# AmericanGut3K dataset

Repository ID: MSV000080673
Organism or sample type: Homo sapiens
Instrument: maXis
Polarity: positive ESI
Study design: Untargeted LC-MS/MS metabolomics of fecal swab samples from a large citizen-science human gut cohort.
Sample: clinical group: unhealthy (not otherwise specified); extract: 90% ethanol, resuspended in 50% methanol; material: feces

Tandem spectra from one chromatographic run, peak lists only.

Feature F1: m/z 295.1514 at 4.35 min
intermediate [5-30%] | 95.0876, 109.1034, 117.0744, 131.0486, 149.0287, 150.0978, 151.0902, 153.1279, 167.0205, 168.1015, 169.0728, 175.1149, 181.1591, 183.0512, 203.1692, 226.0891, 235.1329, 237.1366, 253.1244, 287.1474, 293.1845
dominant [>30%] | 295.1500

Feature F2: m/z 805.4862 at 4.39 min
minor [<5%] | 245.1591, 303.1699, 347.1605
intermediate [5-30%] | 148.1142, 165.1365, 181.1075, 192.1018, 209.1296, 305.1859, 306.1908, 343.2053, 388.2232, 389.2308, 502.3118, 503.3096, 514.3089, 595.3451, 803.4477, 805.4877
dominant [>30%] | 180.1028, 501.3091, 513.3049

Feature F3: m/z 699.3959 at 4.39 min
minor [<5%] | 126.0951, 193.1056, 220.0962, 285.1559, 305.1943, 362.2131, 389.2054, 697.4440, 699.3867
intermediate [5-30%] | 174.0909, 180.1041, 192.1027, 210.1128, 264.1201, 281.1476, 282.1342, 335.1993, 347.1977, 379.2201, 407.1187, 408.2205
dominant [>30%] | 407.2196

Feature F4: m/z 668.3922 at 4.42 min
minor [<5%] | 145.1158, 187.0319, 235.1075, 252.1178, 278.1485, 362.1470, 651.3302
intermediate [5-30%] | 133.0884, 144.1092, 180.0992, 280.0666, 293.1799, 303.1777, 325.0671, 355.1537, 377.2227, 437.7701, 551.3135, 595.3492, 665.3800, 666.2784
dominant [>30%] | 668.3906

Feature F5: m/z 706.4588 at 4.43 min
minor [<5%] | 177.1115, 271.0933, 275.1829, 283.0927, 289.1016, 343.1595, 397.1358, 415.2533, 416.1465, 458.2453, 665.9385, 704.2341
intermediate [5-30%] | 89.0608, 133.0663, 133.0840, 144.1099, 180.1013, 305.1864, 415.1378, 689.4333
dominant [>30%] | 143.1075, 706.4550

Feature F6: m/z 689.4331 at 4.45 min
intermediate [5-30%] | 89.0609, 133.0847, 144.1095, 166.0856, 173.1312, 177.1139, 180.1015, 213.1485, 257.1629, 271.1502, 275.1822, 315.1615, 345.1916, 383.1473, 395.2028, 399.2414, 401.1593, 463.1953, 596.3554, 686.3282
dominant [>30%] | 143.1068, 689.4402

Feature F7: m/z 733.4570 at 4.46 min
intermediate [5-30%] | 95.0845, 133.0746, 133.0882, 175.1009, 181.1017, 293.1675, 293.1894, 316.1245, 320.1451, 327.1378, 339.0885, 344.1724, 345.1812, 442.2415, 589.7706, 595.3509, 671.2389, 729.4741, 730.3503, 730.4137
dominant [>30%] | 143.1088, 180.1024

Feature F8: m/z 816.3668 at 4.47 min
intermediate [5-30%] | 91.0550, 133.0875, 193.0502, 219.0674, 303.1704, 346.1833, 379.2969, 380.2950, 383.1656, 430.1183, 474.1433, 525.2355, 549.3090, 561.1922, 595.3483, 814.4999
dominant [>30%] | 180.1037, 305.1881, 385.0951, 429.1146, 473.1472, 816.3567

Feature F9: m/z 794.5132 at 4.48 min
intermediate [5-30%] | 89.0606, 133.0854, 166.0854, 167.1059, 206.0816, 319.7074, 343.1596, 345.1806, 368.1379, 379.3008, 407.1861, 503.2437, 595.3440, 596.3480, 715.4495, 752.8373, 790.8859, 791.4548, 792.9178
dominant [>30%] | 143.1060, 180.0978, 794.5126

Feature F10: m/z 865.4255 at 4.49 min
minor [<5%] | 89.0603, 125.0569, 133.1002, 286.1704, 447.2281, 463.2592
intermediate [5-30%] | 168.0971, 180.1030, 207.1221, 238.0768, 265.1495, 305.1850, 345.1805, 346.1900, 379.2895, 448.1648, 471.2710, 573.2469, 597.3521
dominant [>30%] | 470.2658, 595.3483, 596.3541

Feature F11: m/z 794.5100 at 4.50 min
intermediate [5-30%] | 89.0606, 133.0930, 180.1018, 257.0910, 291.1772, 314.1499, 379.3000, 434.4647, 470.2636, 471.2754, 481.1990, 596.3514, 646.3787, 777.4803, 778.4794, 784.0453, 790.4244, 792.4468, 792.4816
dominant [>30%] | 143.1082, 595.3560, 794.5073

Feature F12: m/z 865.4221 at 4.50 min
minor [<5%] | 119.0844, 166.0811, 181.1121, 192.1041, 232.0964, 237.0797, 344.1723, 472.2704, 545.2836, 593.3306, 861.4158
intermediate [5-30%] | 346.1878, 429.1226, 448.1664, 470.2667, 471.2669, 573.2356, 574.2624, 596.3532, 597.3526
dominant [>30%] | 345.1806, 595.3495

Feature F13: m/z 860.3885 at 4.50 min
intermediate [5-30%] | 133.0871, 180.1002, 193.0484, 344.1727, 346.1825, 361.2766, 379.3023, 386.0920, 430.1170, 448.1614, 455.1468, 473.1515, 553.2203, 596.3506, 843.3648, 845.4863
dominant [>30%] | 345.1839, 385.0890, 429.1182, 470.2671, 595.3452, 860.3951

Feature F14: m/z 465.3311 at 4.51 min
intermediate [5-30%] | 119.0804, 133.0668, 133.0858, 145.1008, 160.1224, 161.1320, 163.1103, 166.0632, 171.1184, 250.1822, 257.1565, 309.0772, 319.6904, 380.3044, 384.0284, 397.3037, 408.2235, 425.1051, 463.2704, 463.3041, 463.3558
dominant [>30%] | 465.3282

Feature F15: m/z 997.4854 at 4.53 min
minor [<5%] | 285.1594, 346.1879, 379.2957, 597.3546
intermediate [5-30%] | 180.1015, 345.1796, 470.2670, 471.2727, 596.3539
dominant [>30%] | 595.3513

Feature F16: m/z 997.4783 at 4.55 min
minor [<5%] | 142.0326, 218.0901, 470.2291, 472.2746, 620.3987
intermediate [5-30%] | 166.0863, 344.1703, 346.1863, 470.2717, 471.2657, 593.3355, 597.3652
dominant [>30%] | 345.1822, 595.3521, 596.3513

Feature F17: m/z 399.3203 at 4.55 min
intermediate [5-30%] | 83.0876, 123.1210, 135.0887, 153.0717, 175.1521, 177.1149, 187.1147, 206.0825, 229.1332, 235.1733, 238.9694, 281.1761, 317.0523, 334.2736, 382.3187, 397.2454
dominant [>30%] | 171.1208, 363.3035, 379.3002, 381.3130, 397.1858, 397.3052

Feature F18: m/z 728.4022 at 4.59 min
minor [<5%] | 132.0435, 168.1051, 255.1590, 312.1400, 344.1767, 437.2233, 593.3335
intermediate [5-30%] | 180.1020, 251.1152, 285.1602, 293.1808, 311.1386, 343.1717, 346.1818, 379.2975, 436.2242, 471.2694, 597.3560
dominant [>30%] | 345.1820, 470.2648, 595.3469, 596.3552

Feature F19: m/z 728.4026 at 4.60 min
minor [<5%] | 166.0893, 418.2378, 435.2444, 726.3958
intermediate [5-30%] | 126.0909, 180.1014, 251.1192, 285.1619, 303.1759, 311.1398, 312.1451, 343.1642, 344.1655, 379.3029, 436.2219, 437.2409, 470.2666, 471.2849, 597.3727
dominant [>30%] | 345.1826, 595.3493, 596.3516

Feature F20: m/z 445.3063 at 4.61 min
intermediate [5-30%] | 117.0666, 126.0575, 133.1026, 135.1199, 149.0983, 155.0880, 157.1000, 173.1309, 180.1013, 199.1557, 225.1062, 285.1864, 303.2043, 315.1860, 316.1710, 329.2111, 383.2940, 407.2923, 411.2885, 429.2933, 443.2562
dominant [>30%] | 445.3011

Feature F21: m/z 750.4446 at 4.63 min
intermediate [5-30%] | 166.0842, 167.0900, 173.1242, 175.0991, 181.1047, 184.1197, 206.0824, 303.1705, 305.1866, 311.0814, 332.1791, 357.1523, 412.2763, 446.2669, 453.2591, 454.8334, 455.2685, 458.2658, 459.2665, 617.3405, 621.3864
dominant [>30%] | 180.1028

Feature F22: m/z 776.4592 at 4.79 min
minor [<5%] | 306.1863
intermediate [5-30%] | 181.1054, 303.1701, 305.1870, 360.1976, 486.2850, 776.4569
dominant [>30%] | 180.1027, 359.1970, 484.2818, 485.2822

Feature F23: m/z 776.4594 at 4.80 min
minor [<5%] | 306.1893
intermediate [5-30%] | 181.1063, 303.1696, 305.1853, 360.1990, 486.2899, 776.4557
dominant [>30%] | 180.1028, 359.1956, 484.2812, 485.2857

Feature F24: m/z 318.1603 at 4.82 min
minor [<5%] | 126.0946, 164.0375, 178.0528, 222.0486, 225.0662, 240.0530, 305.1872, 318.1638
intermediate [5-30%] | 162.0896, 171.1396, 181.1060, 204.0379, 224.0604, 242.0690
dominant [>30%] | 180.1028, 206.0504

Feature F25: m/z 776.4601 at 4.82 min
minor [<5%] | 306.1895
intermediate [5-30%] | 181.1054, 303.1704, 305.1864, 360.2016, 486.2876, 776.4582
dominant [>30%] | 180.1026, 359.1974, 484.2810, 485.2849

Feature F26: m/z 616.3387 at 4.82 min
minor [<5%] | 224.0604, 306.1902, 328.1699, 350.1466, 368.1587, 385.1449, 597.3631
intermediate [5-30%] | 148.0741, 181.1041, 203.0889, 206.0494, 305.1858, 316.1725, 327.1689, 331.1341, 349.1431, 367.1570, 456.2179, 510.2278
dominant [>30%] | 180.1021, 202.0844, 315.1682

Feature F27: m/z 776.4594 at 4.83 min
minor [<5%] | 306.1873
intermediate [5-30%] | 181.1059, 303.1680, 305.1882, 360.2008, 486.2865, 776.4539
dominant [>30%] | 180.1021, 359.1964, 484.2813, 485.2839

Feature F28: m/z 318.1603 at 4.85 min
minor [<5%] | 120.0814, 126.0886, 138.0928, 178.0556, 188.0406, 240.0526, 305.1843, 318.1562
intermediate [5-30%] | 171.1371, 181.1055, 206.0501, 224.0601, 242.0713
dominant [>30%] | 180.1027

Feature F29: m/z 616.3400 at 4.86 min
minor [<5%] | 206.0485, 306.1935, 328.1712, 350.1477, 475.9883, 540.0089, 597.3615
intermediate [5-30%] | 148.0729, 181.1064, 305.1847, 316.1740, 331.1355, 349.1423, 367.1523, 456.2169, 510.2305
dominant [>30%] | 180.1022, 202.0845, 315.1675, 327.1683

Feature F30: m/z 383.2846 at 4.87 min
intermediate [5-30%] | 172.1420, 365.2525
dominant [>30%] | 171.1382

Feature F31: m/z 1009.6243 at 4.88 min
intermediate [5-30%] | 202.0849, 316.1702, 327.1685, 621.3531
dominant [>30%] | 315.1680, 619.3469, 620.3492

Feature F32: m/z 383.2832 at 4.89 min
intermediate [5-30%] | 172.1423, 365.2532
dominant [>30%] | 171.1385

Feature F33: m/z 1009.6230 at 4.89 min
minor [<5%] | 203.0888, 328.1715
intermediate [5-30%] | 202.0842, 316.1725, 327.1689, 621.3470
dominant [>30%] | 315.1679, 619.3460, 620.3502

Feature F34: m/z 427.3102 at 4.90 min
minor [<5%] | 410.2837
intermediate [5-30%] | 172.1416, 409.2802
dominant [>30%] | 171.1385

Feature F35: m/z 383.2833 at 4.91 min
intermediate [5-30%] | 172.1430, 365.2534
dominant [>30%] | 171.1381

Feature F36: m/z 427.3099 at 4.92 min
minor [<5%] | 410.2841
intermediate [5-30%] | 172.1417, 409.2801
dominant [>30%] | 171.1387

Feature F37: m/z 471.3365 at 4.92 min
minor [<5%] | 89.0603, 133.0860, 454.3104, 471.3369
intermediate [5-30%] | 172.1422, 453.3062
dominant [>30%] | 171.1384

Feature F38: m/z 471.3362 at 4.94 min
minor [<5%] | 133.0861, 454.3100, 471.3352
intermediate [5-30%] | 172.1421, 453.3059
dominant [>30%] | 171.1384

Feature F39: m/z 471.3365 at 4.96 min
minor [<5%] | 133.0867, 454.3097, 471.3355
intermediate [5-30%] | 172.1416, 453.3059
dominant [>30%] | 171.1383

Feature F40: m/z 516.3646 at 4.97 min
minor [<5%] | 89.0604, 133.0866, 498.3361
intermediate [5-30%] | 172.1414, 497.3329, 514.3587
dominant [>30%] | 171.1385

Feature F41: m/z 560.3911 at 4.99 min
minor [<5%] | 89.0603, 133.0858
intermediate [5-30%] | 172.1417, 541.3588, 542.3629
dominant [>30%] | 171.1383, 558.3854

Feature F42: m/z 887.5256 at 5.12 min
minor [<5%] | 286.1673, 306.1936, 468.2428
intermediate [5-30%] | 166.0860, 181.1047, 303.1723, 305.1873, 346.1854, 431.2739, 458.2675, 471.2623, 583.3478, 593.3344, 597.3584, 885.5046, 887.5287
dominant [>30%] | 180.1026, 345.1817, 430.2710, 470.2657, 595.3480, 596.3512

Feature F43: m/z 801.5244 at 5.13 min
minor [<5%] | 310.2620, 356.2668, 415.2722
intermediate [5-30%] | 309.2582, 355.2632, 373.2723, 374.2773, 392.2892, 408.3110, 409.3145, 412.2542, 414.2690, 801.5252
dominant [>30%] | 391.2850, 411.2521, 413.2663

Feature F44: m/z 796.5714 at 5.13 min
minor [<5%] | 310.2604
intermediate [5-30%] | 309.2600, 325.2510, 326.2549, 337.2515, 353.2441, 356.2675, 372.2628, 374.2758, 392.2901, 407.2969, 409.3142, 412.2528
dominant [>30%] | 355.2627, 371.2575, 373.2740, 389.2697, 391.2848, 406.2977, 408.3088, 411.2508, 413.2654

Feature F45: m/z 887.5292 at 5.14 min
intermediate [5-30%] | 166.0844, 181.1060, 287.1750, 291.1679, 303.1710, 306.1892, 346.1883, 431.2714, 458.2607, 471.2715, 497.3400, 593.3289, 597.3499, 885.5020, 887.5297
dominant [>30%] | 180.1021, 305.1856, 345.1810, 430.2696, 470.2664, 595.3501, 596.3531

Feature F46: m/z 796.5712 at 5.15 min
minor [<5%] | 390.2743
intermediate [5-30%] | 199.1465, 307.2472, 309.2593, 325.2536, 326.2584, 353.2477, 355.2639, 372.2629, 392.2874, 407.2951, 409.3166, 412.2582, 794.5039
dominant [>30%] | 371.2587, 373.2766, 389.2682, 391.2852, 406.2937, 408.3123, 411.2495, 413.2640

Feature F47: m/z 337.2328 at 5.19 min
minor [<5%] | 83.0885, 126.0936, 151.1433, 157.0899, 173.1011, 182.1628, 217.1919, 281.1765, 287.1144
intermediate [5-30%] | 81.0708, 165.0874, 181.1016, 196.1228, 205.1985, 217.0923, 289.1535, 293.1273, 302.1163, 303.2329, 317.1724, 319.2437
dominant [>30%] | 337.2365

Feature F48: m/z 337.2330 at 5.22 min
minor [<5%] | 109.1051, 247.2016, 317.1989
intermediate [5-30%] | 163.0562, 167.1058, 171.1425, 195.1296, 213.1548, 219.1128, 239.1420, 243.1839, 261.0932, 272.2074, 279.1070, 283.2043, 299.1627, 303.1679, 309.1785, 334.2947, 335.1982, 335.3001
dominant [>30%] | 337.2372

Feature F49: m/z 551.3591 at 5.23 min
intermediate [5-30%] | 133.1007, 136.1124, 173.1320, 174.1418, 181.1056, 231.1765, 233.1576, 299.1714, 303.1673, 305.1889, 306.1909, 351.2146, 424.2658, 433.2227, 471.2599, 473.2410, 493.2422, 549.2755, 549.3480, 551.3674
dominant [>30%] | 180.1015, 259.1828

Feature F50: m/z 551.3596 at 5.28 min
minor [<5%] | 120.0820, 121.0888, 122.0970, 124.0772, 137.1134, 241.1728, 303.1637, 411.2415, 427.2766, 493.2336
intermediate [5-30%] | 126.0905, 181.1047, 260.1826, 301.1935, 306.1880, 426.2747, 549.3381, 551.3588
dominant [>30%] | 136.1127, 180.1020, 259.1809, 305.1852

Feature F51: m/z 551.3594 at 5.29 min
minor [<5%] | 120.0807, 124.0785, 137.1157, 303.1694, 549.3465
intermediate [5-30%] | 181.1062, 260.1836, 301.1932, 306.1892, 426.2766, 427.2768, 551.3615
dominant [>30%] | 136.1124, 180.1020, 259.1810, 305.1868

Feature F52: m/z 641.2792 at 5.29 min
minor [<5%] | 128.0631, 133.0820, 158.1041, 161.0988, 303.1712, 339.1933, 402.2115, 460.2452
intermediate [5-30%] | 119.0845, 129.0688, 133.1005, 180.1079, 199.1487, 259.1705, 324.2654, 519.2502, 521.2371, 579.2715, 581.2582, 582.2623
dominant [>30%] | 639.3010, 641.2775

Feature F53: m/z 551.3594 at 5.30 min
minor [<5%] | 124.0758, 137.1158, 303.1718, 306.1858, 427.2783
intermediate [5-30%] | 181.1061, 260.1844, 301.1910, 426.2769, 551.3588
dominant [>30%] | 136.1126, 180.1025, 259.1808, 305.1861

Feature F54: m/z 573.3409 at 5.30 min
intermediate [5-30%] | 91.0535, 146.0594, 148.0710, 185.1315, 186.1578, 227.1485, 253.2194, 255.1853, 260.1754, 270.0347, 281.1628, 327.1694, 455.2631, 495.2616, 555.3696, 557.3775, 571.3563
dominant [>30%] | 185.1535, 202.0827, 313.2768, 315.1700, 573.3463

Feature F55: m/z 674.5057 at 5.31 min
intermediate [5-30%] | 115.0739, 133.0673, 133.0913, 155.1037, 177.1134, 180.0967, 216.1825, 233.1746, 303.1650, 305.1788, 337.2425, 357.1463, 359.1552, 561.3394, 657.4603, 657.4963, 659.5071, 671.3771, 672.4078, 672.4590
dominant [>30%] | 117.0905, 674.5007

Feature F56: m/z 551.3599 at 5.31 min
minor [<5%] | 124.0763, 427.2789
intermediate [5-30%] | 181.1060, 260.1843, 301.1908, 306.1926, 426.2750, 551.3599
dominant [>30%] | 136.1124, 180.1023, 259.1808, 305.1863

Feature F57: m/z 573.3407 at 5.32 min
intermediate [5-30%] | 133.0858, 146.0588, 148.0731, 181.1270, 203.0882, 281.1623, 314.2810, 315.1686, 315.3111, 316.1796, 319.2440, 327.1655, 425.2056, 517.2292, 555.3757, 570.3047, 571.2775, 571.3615
dominant [>30%] | 185.1528, 202.0846, 313.2748, 573.3455

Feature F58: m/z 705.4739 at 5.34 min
minor [<5%] | 89.0585, 121.0993, 159.1157, 161.1322, 163.1510, 181.1200, 187.1501, 195.1420, 215.1824, 243.2137, 247.1719, 279.2348, 297.2383, 703.4243, 705.4833
intermediate [5-30%] | 185.1547, 221.1541, 229.1952, 339.2706, 358.2812, 375.2932
dominant [>30%] | 357.2783

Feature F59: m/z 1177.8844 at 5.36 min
minor [<5%] | 359.2855, 376.2933, 787.5998
intermediate [5-30%] | 339.2687, 358.2829, 375.2896, 785.5931, 786.5957
dominant [>30%] | 357.2795

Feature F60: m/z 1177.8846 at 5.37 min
minor [<5%] | 359.2858, 376.2927
intermediate [5-30%] | 339.2690, 358.2827, 375.2900, 786.5969, 787.6002
dominant [>30%] | 357.2796, 785.5930

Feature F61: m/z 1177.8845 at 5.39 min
minor [<5%] | 359.2856, 376.2935
intermediate [5-30%] | 339.2685, 358.2827, 375.2897, 786.5963, 787.6005
dominant [>30%] | 357.2796, 785.5925

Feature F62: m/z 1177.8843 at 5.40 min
minor [<5%] | 359.2859, 376.2939, 787.6006
intermediate [5-30%] | 339.2691, 358.2827, 375.2900, 786.5966
dominant [>30%] | 357.2794, 785.5933

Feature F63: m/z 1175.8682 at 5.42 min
minor [<5%] | 376.2940, 787.6007
intermediate [5-30%] | 339.2683, 358.2829, 375.2898, 786.5969
dominant [>30%] | 357.2795, 785.5927
